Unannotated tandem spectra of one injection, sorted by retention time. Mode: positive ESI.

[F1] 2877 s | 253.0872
	121.047 <39>
	123.109 <44>
	151.183 <75>
	168.987 <73>
	177.000 <58>
	193.099 <229>
	195.006 <711>
	195.975 <55>
	197.136 <105>
	207.117 <122>
	210.958 <988>
	217.255 <251>
	225.254 <58>
	235.188 <999>

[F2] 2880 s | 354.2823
	103.061 <999>
	175.050 <733>
	266.971 <29>
	309.223 <27>
	335.237 <11>
	336.385 <88>
	337.194 <379>

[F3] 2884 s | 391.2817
	113.073 <375>
	148.977 <999>
	166.990 <198>
	233.048 <21>
	261.212 <197>
	277.308 <14>
	279.147 <933>
	280.089 <20>
	331.268 <12>
	333.287 <11>
	346.295 <14>
	373.393 <67>
	374.268 <16>

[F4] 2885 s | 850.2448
	355.102 <700>
	371.102 <211>
	429.152 <127>
	503.162 <116>
	512.421 <183>
	577.019 <116>
	651.554 <122>
	665.681 <342>
	763.561 <246>
	790.747 <200>
	791.630 <205>
	815.082 <999>
	831.705 <178>
	832.587 <276>

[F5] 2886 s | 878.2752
	281.059 <178>
	355.041 <999>
	371.112 <164>
	428.999 <153>
	445.098 <332>
	503.093 <385>
	577.140 <147>
	695.646 <154>
	791.570 <272>
	815.201 <445>
	819.476 <600>
	859.787 <132>
	860.731 <323>
	861.847 <135>

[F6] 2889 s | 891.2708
	601.726 <281>
	705.624 <337>
	706.648 <507>
	725.552 <316>
	803.594 <379>
	804.685 <318>
	805.734 <548>
	806.606 <298>
	827.632 <248>
	828.810 <248>
	831.692 <402>
	845.792 <229>
	859.547 <332>
	873.737 <999>

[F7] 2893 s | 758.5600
	183.988 <999>
	185.002 <154>
	186.016 <52>
	280.977 <147>
	341.049 <22>
	355.165 <15>
	429.137 <87>
	496.313 <13>
	503.101 <140>
	617.594 <15>
	698.619 <16>
	699.527 <83>
	740.371 <31>
	741.429 <19>

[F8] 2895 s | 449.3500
	85.105 <261>
	99.131 <136>
	100.085 <146>
	141.116 <872>
	142.124 <650>
	143.098 <160>
	289.070 <363>
	290.170 <999>
	291.215 <814>
	307.200 <123>
	308.208 <238>
	309.220 <322>
	404.268 <180>
	431.391 <441>

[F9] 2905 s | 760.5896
	184.007 <999>
	184.954 <163>
	281.086 <35>
	282.065 <83>
	432.188 <29>
	504.220 <56>
	505.228 <39>
	506.222 <56>
	523.297 <40>
	576.616 <89>
	620.659 <41>
	718.571 <45>
	743.768 <106>
	744.640 <50>

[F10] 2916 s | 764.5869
	183.987 <165>
	184.858 <15>
	337.297 <12>
	526.475 <19>
	579.584 <109>
	623.538 <999>
	624.415 <25>
	683.717 <11>
	701.617 <23>
	705.602 <13>
	706.596 <125>
	719.620 <23>
	746.614 <34>

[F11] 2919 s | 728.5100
	146.981 <999>
	184.072 <43>
	211.205 <12>
	239.236 <11>
	413.204 <30>
	441.235 <25>
	450.296 <11>
	472.277 <13>
	523.469 <492>
	545.451 <903>
	669.442 <669>
	728.516 <423>

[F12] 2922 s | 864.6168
	540.650 <124>
	604.657 <98>
	651.542 <173>
	657.612 <53>
	679.686 <525>
	706.482 <71>
	728.565 <999>
	729.523 <52>
	779.706 <194>
	804.791 <155>
	805.638 <87>
	806.691 <192>
	846.713 <154>
	847.716 <52>

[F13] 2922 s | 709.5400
	124.999 <35>
	184.072 <999>
	185.076 <367>
	186.077 <313>
	187.080 <43>

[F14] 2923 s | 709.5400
	183.996 <999>
	185.021 <475>
	185.997 <334>
	187.002 <52>
	646.747 <12>
	664.583 <43>
	691.571 <22>

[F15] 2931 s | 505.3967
	265.294 <149>
	283.177 <118>
	389.380 <81>
	413.923 <109>
	417.165 <76>
	445.430 <241>
	447.265 <170>
	459.399 <117>
	460.386 <662>
	469.675 <77>
	470.434 <82>
	487.493 <999>
	488.365 <309>
	497.068 <349>

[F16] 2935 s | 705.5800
	184.083 <999>
	185.112 <290>
	186.101 <94>
	253.137 <14>
	259.091 <15>
	450.316 <33>
	609.797 <15>
	687.690 <235>

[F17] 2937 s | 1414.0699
	706.609 <579>
	707.606 <999>
	708.587 <587>
	709.424 <16>
	720.616 <72>
	721.622 <140>
	722.615 <94>
	792.732 <17>
	793.759 <12>
	889.633 <28>
	890.660 <75>
	891.790 <44>
	1355.192 <57>

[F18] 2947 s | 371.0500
	128.970 <145>
	146.993 <145>
	195.033 <257>
	203.094 <34>
	241.172 <133>
	252.810 <33>
	259.117 <522>
	294.988 <96>
	310.936 <107>
	325.133 <51>
	326.253 <36>
	328.983 <999>
	353.152 <288>
	355.040 <827>

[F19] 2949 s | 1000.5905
	350.401 <309>
	497.429 <269>
	614.684 <424>
	634.530 <369>
	640.128 <272>
	683.519 <369>
	728.188 <320>
	728.799 <658>
	854.773 <999>
	870.107 <622>
	870.975 <342>
	941.754 <569>
	982.408 <370>
	983.115 <384>

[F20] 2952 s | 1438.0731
	706.578 <869>
	707.550 <18>
	720.585 <134>
	732.574 <999>
	733.524 <19>
	746.614 <146>
	791.658 <14>
	817.750 <16>
	889.655 <67>
	915.696 <60>
	1379.067 <61>

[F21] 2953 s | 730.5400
	184.048 <999>
	185.019 <82>
	525.606 <10>
	545.542 <10>
	546.584 <19>
	547.586 <71>
	549.643 <45>
	670.510 <120>
	671.524 <724>
	672.971 <13>
	712.682 <94>

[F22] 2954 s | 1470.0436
	706.876 <625>
	707.993 <412>
	709.766 <353>
	721.645 <271>
	734.794 <483>
	735.798 <373>
	747.209 <305>
	762.692 <240>
	764.671 <999>
	1104.648 <491>
	1116.665 <421>
	1340.150 <237>
	1410.316 <429>
	1452.094 <337>

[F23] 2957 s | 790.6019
	183.983 <85>
	526.465 <15>
	604.581 <17>
	605.609 <999>
	606.561 <16>
	649.656 <265>
	730.668 <11>
	731.816 <11>
	732.635 <342>
	772.807 <28>
	773.619 <15>

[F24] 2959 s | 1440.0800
	706.626 <592>
	707.643 <879>
	708.643 <444>
	720.620 <93>
	721.688 <144>
	722.647 <82>
	732.626 <516>
	733.628 <999>
	734.651 <665>
	746.700 <77>
	747.662 <128>
	748.663 <70>
	916.781 <75>
	1381.200 <99>

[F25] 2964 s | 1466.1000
	732.672 <647>
	733.658 <999>
	734.625 <582>
	735.546 <12>
	746.674 <100>
	747.658 <152>
	748.656 <90>
	818.757 <13>
	819.777 <14>
	915.715 <32>
	916.694 <56>
	917.736 <42>
	1407.172 <61>

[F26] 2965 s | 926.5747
	320.198 <233>
	611.523 <257>
	651.809 <244>
	725.654 <336>
	732.681 <323>
	733.632 <257>
	753.565 <244>
	790.724 <278>
	791.500 <233>
	863.905 <299>
	867.962 <534>
	883.142 <257>
	908.755 <999>
	917.377 <288>

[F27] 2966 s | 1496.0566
	143.899 <53>
	184.072 <999>
	185.076 <51>
	231.149 <41>
	476.307 <50>
	512.566 <40>
	604.465 <42>
	651.020 <45>
	701.659 <41>
	1158.104 <114>
	1184.959 <65>
	1297.916 <101>
	1460.758 <47>
	1484.030 <42>

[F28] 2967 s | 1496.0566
	706.731 <178>
	732.622 <868>
	733.643 <178>
	734.607 <128>
	746.710 <301>
	748.722 <121>
	762.583 <340>
	763.671 <227>
	764.727 <999>
	790.895 <159>
	1129.566 <301>
	1130.256 <545>
	1143.534 <108>
	1437.123 <141>

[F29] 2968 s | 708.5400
	124.999 <22>
	184.072 <999>
	185.076 <253>
	186.077 <115>

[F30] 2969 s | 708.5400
	183.996 <999>
	185.001 <327>
	186.030 <148>
	663.536 <12>

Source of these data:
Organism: Mus musculus
Instrument: LTQ Orbitrap Velos
This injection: material: lung; method: lipidomics LC-MS/MS positive mode, LTQ Orbitrap Velos; treatment: mock infection (PBS); time: 2 days
Project: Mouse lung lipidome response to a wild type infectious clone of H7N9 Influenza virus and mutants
